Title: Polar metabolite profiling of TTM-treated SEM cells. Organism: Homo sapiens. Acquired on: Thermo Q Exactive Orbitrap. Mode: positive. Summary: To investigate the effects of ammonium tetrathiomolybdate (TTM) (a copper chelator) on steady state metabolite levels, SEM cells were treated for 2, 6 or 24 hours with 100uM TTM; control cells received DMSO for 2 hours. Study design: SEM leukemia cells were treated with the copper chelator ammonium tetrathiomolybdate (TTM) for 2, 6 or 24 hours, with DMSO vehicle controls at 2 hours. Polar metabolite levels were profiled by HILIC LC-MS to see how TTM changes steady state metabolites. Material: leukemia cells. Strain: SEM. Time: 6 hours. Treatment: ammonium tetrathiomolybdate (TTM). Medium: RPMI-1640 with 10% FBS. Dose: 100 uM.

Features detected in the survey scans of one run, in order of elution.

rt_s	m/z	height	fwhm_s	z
656	233.077	1.6e5	53	-
656	140.035	1.5e5	69	-
656	414.104	1.5e5	65	-
656	296.132	1.4e5	113	-
656	297.072	1.4e5	29	-
656	352.067	1.4e5	14	-
656	617.825	1.3e5	9	-
656	349.089	1.3e5	10	-
656	464.141	1.3e5	9	-
656	361.077	1.3e5	69	-
656	346.125	1.2e5	20	-
657	279.072	4.1e5	16	-
657	291.083	3.9e5	31	-
657	304.067	3.7e5	52	-
657	226.056	2.7e5	21	-
657	203.056	2.5e5	30	-
657	260.197	2.1e5	19	-
657	400.088	1.8e5	84	-
657	449.142	1.3e5	8	-
657	118.050	1.2e5	21	-
658	171.041	4.8e5	15	-
658	338.073	1.3e5	6	-
658	417.115	1.3e5	30	-
658	267.072	1.3e5	7	-
660	388.088	3.9e5	55	-
660	470.152	1.7e5	37	-
660	496.131	1.6e5	87	-
660	446.094	1.4e5	90	-
660	152.035	1.3e5	63	-
660	235.093	1.3e5	12	-
660	416.120	1.3e5	28	-
661	306.083	7.3e5	74	-
661	289.055	5.2e5	27	-
661	337.173	4.6e5	23	-
661	334.078	4.4e5	72	-
661	377.120	1.3e5	66	-
663	299.038	3.1e5	17	-
663	303.048	3.0e5	17	-
663	328.088	2.4e5	28	-
663	744.085	1.6e5	15	-
